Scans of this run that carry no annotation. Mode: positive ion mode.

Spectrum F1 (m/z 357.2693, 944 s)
57.0719 14
58.0672 34
71.0877 10
89.0622 26
91.0567 92
95.0184 14
133.0889 11
151.0274 11
167.0227 17
169.0384 15
185.0337 17
237.1386 18
240.2736 34
309.2099 10
321.2340 14
332.3378 100
333.3412 20
357.2682 12

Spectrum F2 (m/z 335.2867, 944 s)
57.0719 22
58.0672 33
71.0878 15
89.0622 37
91.0567 88
95.0184 15
133.0890 16
151.0275 20
153.0432 18
167.0228 31
169.0385 25
185.0338 29
237.1387 36
240.2737 33
249.1902 42
321.2341 25
332.3379 100
333.3413 24

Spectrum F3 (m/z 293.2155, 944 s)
57.0719 60
58.0671 83
67.0564 33
69.0720 49
71.0877 42
81.0722 66
83.0879 41
85.1035 32
89.0621 76
91.0567 100
95.0880 80
97.1037 32
109.1038 49
167.0226 37
237.1385 37
240.2734 32
249.1899 68
258.2843 33

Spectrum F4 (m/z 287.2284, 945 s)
57.0719 51
58.0672 70
67.0564 25
69.0721 41
71.0878 34
81.0722 54
83.0879 33
89.0622 63
91.0567 100
95.0881 62
109.1039 40
133.0889 25
151.0275 25
167.0227 33
237.1386 36
240.2736 35
249.1900 73
258.2845 26

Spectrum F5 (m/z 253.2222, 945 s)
57.0718 72
58.0671 50
67.0563 38
69.0720 71
71.0877 47
81.0721 84
83.0878 58
85.1035 35
89.0621 64
91.0566 57
95.0879 100
97.1036 48
109.1038 70
111.1194 39
121.1039 34
123.1196 37
237.1384 38
249.1898 98

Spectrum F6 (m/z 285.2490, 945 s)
57.0718 50
58.0671 57
69.0720 40
71.0877 32
81.0722 51
83.0878 34
89.0621 60
91.0566 90
95.0880 62
97.1036 26
109.1038 41
133.0888 29
151.0273 26
167.0226 39
237.1385 39
240.2734 38
249.1899 100
258.2842 28

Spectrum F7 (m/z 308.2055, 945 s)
57.0718 35
58.0671 31
71.0877 23
81.0721 28
89.0621 51
91.0566 94
95.0879 32
109.1038 22
133.0888 24
151.0273 25
167.0226 35
169.0382 29
185.0335 33
237.1384 38
240.2734 39
249.1898 100
291.2010 34
303.2226 39

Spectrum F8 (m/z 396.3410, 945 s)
57.0720 44
69.0470 14
69.0722 13
71.0879 30
81.0723 12
83.0880 12
85.1037 28
89.0623 100
93.0393 18
95.0882 14
109.0344 9
109.1040 9
133.0891 44
177.1163 10
229.0066 27
268.2695 20
357.2689 9
379.3212 15

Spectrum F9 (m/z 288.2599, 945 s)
57.0719 56
58.0671 65
69.0720 36
71.0877 38
81.0722 45
83.0879 34
89.0621 68
91.0567 100
95.0880 55
109.1038 35
133.0889 35
151.0274 29
167.0226 42
185.0336 32
237.1385 44
240.2734 38
249.1899 70
268.2688 32

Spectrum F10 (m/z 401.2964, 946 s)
57.0720 40
69.0470 12
69.0722 10
71.0879 29
81.0723 10
83.0880 10
85.1037 27
89.0623 100
93.0393 14
95.0882 11
133.0891 46
177.1164 11
213.0114 10
229.0067 31
268.2695 76
269.2730 14
379.3211 16
401.2961 48

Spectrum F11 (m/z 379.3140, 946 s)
57.0719 17
58.0671 38
71.0877 12
85.1035 12
89.0621 40
91.0567 100
95.0184 15
133.0889 19
151.0274 10
167.0226 14
169.0383 12
185.0336 16
237.1386 15
240.2735 32
268.2690 39
321.2339 10
332.3377 78
333.3412 27

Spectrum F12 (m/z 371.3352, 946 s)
57.0719 17
58.0671 40
71.0877 13
89.0621 38
91.0566 100
95.0184 14
133.0888 19
151.0274 15
153.0430 12
167.0226 24
169.0383 19
185.0336 24
237.1385 22
240.2735 35
268.2689 54
321.2338 16
332.3376 97
333.3410 27

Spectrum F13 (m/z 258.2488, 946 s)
57.0718 89
58.0671 55
69.0720 53
71.0877 56
81.0722 60
83.0878 50
85.1035 38
89.0621 70
91.0566 77
95.0880 70
97.1036 36
109.1038 53
133.0888 41
167.0226 35
230.2525 91
237.1384 48
249.1899 45
258.2479 100

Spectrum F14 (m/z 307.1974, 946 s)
57.0718 25
58.0671 25
71.0877 17
81.0721 17
89.0621 34
91.0566 69
95.0880 20
109.1038 14
133.0888 18
151.0273 16
167.0226 24
169.0382 18
185.0335 20
237.1384 24
240.2734 24
268.2687 100
269.2722 17
303.2226 24

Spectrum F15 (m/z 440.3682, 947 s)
57.0720 39
69.0470 9
71.0879 24
83.0880 7
85.1037 25
89.0623 100
121.0678 10
133.0891 48
177.1163 14
229.0067 10
230.2531 6
258.2486 33
271.1602 7
280.2310 10
379.3224 16
401.2962 13
405.2701 16
423.3406 7

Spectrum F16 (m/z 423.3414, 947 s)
57.0720 20
71.0878 14
83.0880 4
85.1037 13
89.0622 40
95.0881 6
105.0726 6
121.0678 4
133.0891 19
177.1163 6
229.0066 6
258.2485 17
268.2693 100
269.2728 16
280.2308 4
379.3221 5
401.2959 4
405.2696 5

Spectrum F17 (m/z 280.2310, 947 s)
57.0718 36
58.0670 20
62.0620 22
71.0876 24
72.0465 27
81.0721 14
85.1034 14
89.0620 18
91.0565 26
95.0878 16
167.0224 13
230.2522 91
231.2557 14
240.2367 34
258.2475 100
259.2510 16
268.2683 72
269.2719 12

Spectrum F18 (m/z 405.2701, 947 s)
57.0720 18
69.0470 4
71.0878 13
81.0723 4
85.1037 11
89.0622 38
93.0392 4
95.0881 6
105.0726 7
133.0891 18
177.1162 5
229.0066 7
258.2485 22
268.2693 100
269.2728 18
280.2307 7
379.3222 5
405.2694 5

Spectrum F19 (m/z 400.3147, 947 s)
57.0720 24
69.0470 7
71.0878 15
81.0723 6
83.0880 6
85.1037 14
89.0623 49
93.0393 7
95.0882 8
105.0727 14
121.0678 6
133.0891 23
177.1163 7
229.0065 9
258.2485 31
268.2693 100
269.2728 18
280.2308 11

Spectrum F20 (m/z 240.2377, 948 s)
57.0717 24
58.0670 10
62.0620 16
69.0719 9
71.0876 16
72.0464 18
81.0720 12
83.0877 10
85.1033 10
89.0619 8
91.0565 11
95.0878 14
97.1035 8
109.1036 10
212.2413 8
230.2521 100
231.2556 15
240.2365 37

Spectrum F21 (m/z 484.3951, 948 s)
57.0720 36
69.0471 9
71.0879 23
85.1037 22
87.0467 8
89.0623 100
121.0679 12
133.0892 46
177.1164 13
229.0068 8
230.2532 17
240.2377 12
258.2487 62
259.2522 10
280.2311 26
315.1871 7
445.3235 15
449.2975 17

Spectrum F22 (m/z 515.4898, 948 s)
57.0720 37
64.9797 9
69.0471 9
71.0879 23
85.1037 24
87.0467 9
89.0623 100
121.0679 9
133.0892 53
177.1164 15
230.2532 19
240.2377 17
258.2487 55
259.2521 9
280.2310 32
445.3235 14
449.2974 18
489.3507 21

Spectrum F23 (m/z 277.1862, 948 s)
57.0718 29
58.0670 13
62.0620 18
71.0876 19
72.0464 22
81.0720 12
85.1034 10
89.0620 10
91.0565 16
95.0878 14
167.0224 10
212.2414 10
230.2522 100
231.2556 15
240.2366 41
258.2475 78
259.2509 12
268.2683 26

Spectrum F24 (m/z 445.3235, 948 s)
57.0720 44
69.0470 12
71.0879 19
85.1037 19
87.0466 9
89.0623 100
121.0679 19
123.0272 9
133.0891 53
165.0949 14
177.1163 18
229.0067 9
230.2531 9
240.2377 9
258.2487 41
280.2310 30
315.1871 13
379.3223 22

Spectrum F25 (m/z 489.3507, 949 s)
57.0720 42
69.0471 9
71.0879 19
85.1037 17
87.0466 10
89.0623 100
121.0679 19
133.0892 54
165.0950 11
177.1164 15
229.0068 10
230.2532 9
240.2377 10
258.2487 29
280.2310 18
315.1871 9
449.2974 19
489.3506 7

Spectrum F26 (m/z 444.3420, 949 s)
57.0720 45
69.0470 12
71.0879 18
85.1037 17
87.0466 10
89.0623 100
121.0679 21
123.0272 7
133.0892 56
165.0950 14
177.1164 18
229.0067 11
240.2376 8
258.2487 32
277.2224 9
280.2310 21
315.1872 12
379.3222 20

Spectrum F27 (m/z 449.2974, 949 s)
57.0720 46
69.0470 13
71.0879 19
85.1037 17
87.0466 11
89.0623 100
121.0679 20
123.0272 10
133.0891 63
165.0949 17
177.1164 20
229.0067 13
258.2487 27
277.2224 11
280.2309 20
315.1871 11
379.3223 23
449.2973 19

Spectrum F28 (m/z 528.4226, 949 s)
57.0720 41
64.9797 7
69.0470 8
70.0675 7
71.0879 18
85.1037 17
87.0466 12
89.0623 100
121.0679 15
133.0892 55
165.0949 10
177.1164 16
233.1953 8
240.2377 9
258.2487 17
277.2225 8
280.2310 12
493.3245 18

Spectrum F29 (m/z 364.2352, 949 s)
57.0719 20
58.0672 39
89.0622 32
91.0567 100
95.0184 23
95.0880 13
133.0889 26
151.0275 20
153.0431 15
167.0227 29
169.0384 25
185.0337 30
237.1387 31
240.2736 32
303.2229 14
321.2339 21
332.3379 85
333.3412 20

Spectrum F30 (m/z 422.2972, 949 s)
57.0720 50
69.0470 15
71.0879 16
85.1037 15
87.0466 13
89.0623 100
105.0727 11
121.0678 18
133.0891 68
165.0949 19
177.1163 25
213.0115 10
229.0067 31
258.2487 11
268.2695 21
277.2224 16
359.2142 10
379.3222 19

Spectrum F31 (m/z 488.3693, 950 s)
57.0720 44
64.9797 6
69.0471 8
70.0675 6
71.0879 13
85.1037 12
87.0466 12
89.0623 100
121.0679 20
133.0892 62
147.0840 6
165.0950 17
177.1164 19
209.1221 6
229.0067 9
233.1954 10
277.2225 15
359.2143 7

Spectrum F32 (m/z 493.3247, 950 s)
57.0720 45
69.0470 7
70.0675 5
71.0879 11
85.1037 10
87.0466 13
89.0623 100
121.0678 21
133.0891 62
147.0839 7
165.0949 17
177.1163 18
209.1221 6
229.0067 10
233.1953 13
277.2224 18
359.2143 7
493.3244 14

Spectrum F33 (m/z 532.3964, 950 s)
57.0720 44
64.9796 7
70.0675 5
71.0879 10
85.1037 9
87.0466 13
89.0623 100
121.0679 19
133.0892 62
147.0839 7
165.0949 15
177.1163 20
209.1221 6
233.1953 15
277.2225 20
359.2144 5
493.3245 20
494.3281 5

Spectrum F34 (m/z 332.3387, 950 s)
57.0720 21
58.0673 24
69.0722 15
81.0723 18
83.0880 15
89.0623 22
91.0569 66
95.0882 21
133.0891 22
151.0277 27
153.0434 18
167.0230 33
169.0387 28
185.0340 26
237.1391 53
240.2740 31
321.2346 52
332.3386 100

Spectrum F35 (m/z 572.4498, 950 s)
57.0720 46
64.9797 7
69.0470 4
70.0675 4
71.0879 7
85.1037 7
87.0466 15
89.0623 100
121.0679 18
131.0735 5
133.0891 60
147.0839 8
165.0949 13
177.1163 19
209.1221 5
233.1953 17
277.2225 22
537.3517 12

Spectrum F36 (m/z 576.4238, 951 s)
57.0720 47
64.9797 5
71.0879 6
85.1037 5
87.0466 16
89.0623 100
121.0679 19
131.0735 6
133.0891 65
147.0839 8
165.0949 14
177.1164 20
209.1221 5
233.1953 18
277.2224 25
278.2259 5
321.2495 5
537.3519 12

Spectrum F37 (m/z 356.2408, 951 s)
57.0719 26
58.0671 34
89.0622 35
91.0567 94
95.0184 22
95.0880 19
133.0889 36
151.0274 25
153.0431 22
167.0227 41
169.0383 35
185.0336 43
237.1386 41
240.2735 34
303.2228 19
321.2336 26
332.3377 100
333.3412 23

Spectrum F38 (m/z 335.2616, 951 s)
57.0719 24
58.0672 22
81.0722 18
89.0622 26
91.0567 62
95.0881 21
133.0889 28
151.0275 30
153.0431 23
167.0227 43
169.0384 38
185.0337 44
237.1387 56
240.2736 28
303.2229 19
321.2339 47
332.3379 100
333.3413 26

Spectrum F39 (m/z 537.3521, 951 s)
57.0720 44
71.0879 5
87.0466 19
89.0623 100
121.0679 16
131.0735 8
133.0891 74
147.0839 8
165.0949 14
175.1007 5
177.1163 22
209.1221 5
221.1435 5
233.1953 18
277.2224 29
278.2259 6
321.2496 6
537.3521 5

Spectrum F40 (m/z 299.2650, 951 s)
57.0718 77
58.0671 51
69.0720 62
71.0877 43
81.0721 76
83.0878 63
91.0566 100
95.0879 86
97.1036 49
109.1037 57
129.0210 45
133.0888 46
151.0273 47
167.0225 64
169.0382 59
185.0335 67
185.0847 49
237.1384 99

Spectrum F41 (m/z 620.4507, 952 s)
57.0720 48
87.0466 21
89.0623 100
90.0657 4
121.0679 15
131.0735 8
133.0891 65
134.0925 4
147.0839 9
165.0949 11
175.1006 5
177.1163 20
209.1220 4
233.1953 20
277.2224 26
278.2258 5
321.2495 5
581.3788 5

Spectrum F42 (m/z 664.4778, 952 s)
57.0720 47
87.0466 22
89.0623 100
90.0656 4
121.0678 15
131.0734 9
133.0891 67
147.0838 10
149.0995 4
165.0948 11
175.1006 5
177.1163 20
233.1952 21
277.2224 27
278.2258 6
321.2494 6
581.3787 5
625.4055 11

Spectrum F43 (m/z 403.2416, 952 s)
57.0720 48
69.0470 11
71.0878 12
87.0466 22
89.0623 100
93.0393 18
105.0726 31
121.0678 11
129.0213 29
131.0734 14
133.0891 96
157.0168 11
165.0948 16
177.1162 37
185.0851 17
229.0066 29
277.2223 33
379.3220 15

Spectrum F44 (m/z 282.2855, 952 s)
57.0719 96
58.0671 51
69.0720 66
71.0877 47
81.0722 88
83.0878 62
89.0621 45
91.0567 99
95.0880 100
97.1037 48
105.0725 48
109.1038 64
151.0274 52
167.0226 74
169.0383 49
185.0336 56
237.1385 98
240.2734 45

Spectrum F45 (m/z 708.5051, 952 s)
57.0720 47
87.0466 26
89.0623 100
90.0657 4
121.0679 15
131.0734 9
133.0891 63
134.0924 4
147.0839 9
149.0996 4
165.0949 10
175.1006 6
177.1163 19
233.1953 19
277.2224 24
278.2258 5
321.2494 5
669.4327 6

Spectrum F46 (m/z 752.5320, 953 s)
57.0720 51
64.9796 6
87.0467 27
89.0623 100
90.0657 4
121.0679 16
131.0735 9
133.0891 62
147.0839 12
149.0996 4
165.0949 9
175.1007 6
177.1163 18
233.1953 21
277.2224 25
278.2259 5
669.4330 6
713.4600 6

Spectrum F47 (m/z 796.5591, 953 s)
57.0720 46
64.9797 5
87.0467 26
89.0623 100
90.0657 4
121.0679 16
131.0735 9
133.0892 57
147.0839 10
149.0997 4
165.0949 8
175.1007 6
177.1164 17
233.1954 18
277.2225 22
278.2260 4
713.4602 9
757.4870 7

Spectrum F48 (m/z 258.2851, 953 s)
57.0719 80
67.0564 37
69.0720 62
71.0877 37
81.0722 82
83.0879 55
89.0621 25
91.0567 42
95.0184 27
95.0880 100
97.1037 44
105.0725 48
109.1038 69
121.1040 29
123.1197 37
135.1198 29
167.0226 35
237.1385 49

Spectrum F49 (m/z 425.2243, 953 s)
57.0720 65
69.0470 14
71.0879 12
87.0466 26
89.0623 100
105.0727 92
121.0678 22
131.0735 13
133.0891 85
165.0949 15
175.1007 10
177.1163 36
183.1059 25
213.0115 10
229.0067 28
277.2224 21
293.2152 10
379.3221 22

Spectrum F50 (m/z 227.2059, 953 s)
57.0719 58
67.0564 35
69.0720 61
71.0877 29
81.0722 83
83.0878 54
91.0566 21
95.0880 100
97.1037 45
105.0725 44
107.0881 20
109.1038 77
111.1195 25
121.1040 33
123.1196 40
135.1198 30
217.1996 23
219.1276 20

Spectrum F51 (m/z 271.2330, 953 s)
57.0718 61
67.0563 41
69.0720 55
71.0876 28
81.0721 82
83.0878 48
91.0566 45
95.0879 100
97.1036 38
105.0724 55
109.1037 69
121.1039 27
123.1196 34
135.1197 24
167.0225 30
219.1275 24
237.1384 39
263.2421 26

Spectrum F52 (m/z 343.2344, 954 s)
57.0719 43
58.0672 36
69.0721 24
81.0723 31
89.0622 33
91.0568 100
95.0185 31
95.0881 33
105.0726 64
151.0275 33
153.0432 26
167.0228 51
169.0385 43
185.0338 50
237.1387 48
240.2736 26
321.2338 27
332.3378 77

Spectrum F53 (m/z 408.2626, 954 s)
57.0720 42
69.0470 12
71.0879 11
87.0466 14
89.0623 57
93.0393 13
95.0882 10
105.0727 100
121.0678 16
133.0891 44
165.0949 12
177.1163 17
183.1059 22
229.0067 27
277.2224 9
280.2696 10
320.2630 22
379.3221 16

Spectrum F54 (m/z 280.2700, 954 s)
57.0718 56
67.0563 43
69.0720 56
71.0877 29
81.0721 89
83.0878 53
91.0566 40
95.0879 100
97.1036 42
105.0724 58
109.1037 70
121.1039 26
123.1196 35
167.0225 35
237.1384 38
245.2312 31
263.2421 36
280.2688 41

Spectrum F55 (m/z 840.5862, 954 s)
58.9626 7
64.9797 17
69.0471 12
70.0675 14
87.0467 33
89.0624 100
104.9952 7
105.0727 10
121.0680 16
131.0735 10
133.0893 59
147.0841 10
165.0951 8
177.1165 16
233.1955 15
277.2227 16
320.2635 8
371.1711 7

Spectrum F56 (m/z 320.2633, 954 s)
57.0719 59
58.0672 32
67.0564 52
69.0721 63
81.0722 91
83.0879 56
91.0567 87
95.0184 34
95.0881 100
97.1037 37
105.0725 77
109.1039 66
151.0275 43
167.0227 63
169.0384 47
185.0337 51
237.1385 43
303.2227 37

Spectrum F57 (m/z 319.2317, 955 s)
57.0719 52
67.0564 48
69.0720 57
81.0722 85
83.0878 52
91.0567 73
95.0184 33
95.0880 100
97.1037 39
105.0725 73
109.1038 65
151.0274 51
153.0430 37
167.0226 74
169.0383 58
185.0336 69
237.1385 57
303.2227 44

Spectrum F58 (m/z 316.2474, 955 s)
57.0718 51
67.0563 48
69.0720 56
81.0721 87
83.0878 54
91.0566 80
95.0879 100
97.1036 41
105.0724 69
109.1037 68
151.0273 64
153.0429 45
167.0225 98
169.0382 71
185.0334 86
235.1227 57
237.1383 64
303.2226 60

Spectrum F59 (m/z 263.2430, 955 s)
57.0718 60
67.0563 39
69.0720 65
81.0721 85
83.0878 64
91.0566 40
95.0879 98
97.1036 47
105.0724 41
109.1037 66
123.1196 39
151.0273 70
167.0225 100
169.0382 52
185.0335 57
217.1118 66
233.1069 55
235.1226 85

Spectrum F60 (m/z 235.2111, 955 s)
57.0718 52
67.0562 29
69.0719 59
71.0876 30
81.0721 71
83.0877 58
95.0879 81
97.1035 46
105.0723 31
109.1037 65
111.1193 29
123.1195 42
151.0272 59
167.0224 88
169.0381 47
185.0333 50
217.1117 100
233.1068 77

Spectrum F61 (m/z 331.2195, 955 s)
91.0566 20
105.0724 12
135.0320 23
151.0272 73
153.0066 16
153.0428 40
167.0225 100
169.0381 69
171.0174 20
185.0334 77
217.1117 34
233.1069 28
235.1226 84
251.1177 14
299.1911 80
300.1934 17
317.2020 55
318.2042 12

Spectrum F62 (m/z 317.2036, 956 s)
81.0720 9
91.0564 11
95.0878 8
135.0317 16
151.0270 51
153.0063 11
153.0426 19
167.0222 75
168.0211 7
169.0378 35
171.0171 11
185.0331 41
217.1114 47
233.1064 38
235.1220 21
285.1747 16
299.1904 100
300.1924 22

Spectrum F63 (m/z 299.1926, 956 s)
81.0720 8
91.0564 6
95.0878 8
135.0317 15
151.0270 45
153.0063 10
153.0426 15
167.0222 64
169.0378 26
171.0171 10
185.0331 28
217.1113 50
218.1127 6
219.0908 7
233.1064 39
235.1220 10
285.1747 20
299.1903 100

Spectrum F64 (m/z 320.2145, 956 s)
135.0321 19
151.0273 59
152.0264 5
153.0067 13
153.0429 7
167.0225 100
168.0218 9
169.0196 7
169.0380 11
171.0174 6
185.0334 12
217.1117 50
218.1132 7
219.0912 6
233.1068 36
285.1751 11
299.1908 35
300.1928 7

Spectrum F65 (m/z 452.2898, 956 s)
89.0622 10
105.0726 28
133.0890 7
213.0112 5
214.9905 9
227.1328 8
229.0064 15
237.1024 9
285.1759 21
286.1779 4
303.1870 100
304.1890 23
305.1827 7
322.1608 9
322.6618 5
325.1693 15
427.2603 17
428.2620 6

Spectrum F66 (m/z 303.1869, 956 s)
135.0320 30
151.0273 87
153.0066 16
153.0429 43
167.0225 98
168.0215 9
169.0382 67
171.0175 15
185.0335 59
217.1118 42
233.1069 31
235.1226 89
236.1240 12
251.1177 13
285.1751 15
299.1910 100
300.1930 20
303.1858 17

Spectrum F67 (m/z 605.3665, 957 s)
89.0623 16
133.0892 11
153.0070 11
171.0180 14
219.0918 10
221.1075 9
237.1028 30
240.9890 9
254.9685 10
256.9843 7
285.1763 15
303.1875 100
304.1896 25
305.1830 8
323.0689 9
325.1697 8
405.1491 7
427.2610 9

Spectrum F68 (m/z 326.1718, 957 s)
91.0566 6
135.0320 26
151.0272 69
152.0262 6
153.0065 12
153.0428 23
167.0224 86
168.0214 7
169.0380 39
171.0174 9
185.0333 37
217.1116 45
233.1066 34
235.1223 19
285.1747 17
299.1904 100
300.1924 20
301.1860 5

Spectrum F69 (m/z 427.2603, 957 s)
89.0622 13
105.0725 34
121.0677 4
133.0889 9
213.0112 4
214.9905 7
227.1327 6
229.0064 14
237.1023 6
271.1598 5
285.1758 20
303.1869 100
304.1888 22
305.1826 6
322.1606 10
322.6617 5
325.1692 13
427.2600 19

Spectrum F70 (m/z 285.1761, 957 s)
135.0317 27
151.0270 72
152.0261 6
153.0064 15
153.0427 22
167.0222 100
168.0212 9
169.0192 7
169.0379 41
171.0172 14
185.0331 41
217.1114 100
218.1127 13
219.0909 13
233.1065 73
234.1080 10
235.1221 23
285.1747 46

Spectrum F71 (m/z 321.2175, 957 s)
135.0320 27
151.0272 75
153.0065 14
153.0428 39
167.0224 95
169.0381 64
171.0174 15
185.0333 63
217.1117 35
233.1069 28
235.1225 100
236.1238 13
251.1177 16
299.1910 86
300.1932 18
303.1861 22
317.2019 88
318.2040 19

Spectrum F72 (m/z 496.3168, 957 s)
87.0466 7
89.0622 36
105.0726 70
121.0678 12
133.0891 26
165.0948 7
177.1162 7
214.9906 10
219.0920 7
229.0065 18
237.1025 15
271.1599 9
285.1759 22
303.1871 100
304.1891 22
322.1609 9
325.1694 11
427.2602 13

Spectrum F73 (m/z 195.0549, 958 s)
57.0717 26
69.0719 29
81.0720 34
83.0876 31
95.0878 40
97.1034 26
105.0722 39
109.1036 32
135.0310 33
151.0270 62
153.0063 31
153.0426 22
167.0222 100
169.0379 51
171.0172 35
181.0381 34
183.1051 37
185.0331 51

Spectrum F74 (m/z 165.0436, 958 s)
57.0717 49
69.0718 52
71.0875 39
81.0720 57
83.0876 66
85.1033 27
95.0878 74
97.1034 55
98.9776 57
105.0722 100
109.1035 65
111.1192 48
123.1193 43
135.0314 36
135.1194 25
137.1351 24
149.0262 41
151.0270 33

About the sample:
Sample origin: Buttiauxella noackiae
MS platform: Q Exactive
Preparation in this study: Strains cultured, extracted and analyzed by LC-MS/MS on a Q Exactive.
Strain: NSW 11
Dataset: Tiny Earth JGI strains Batch 1
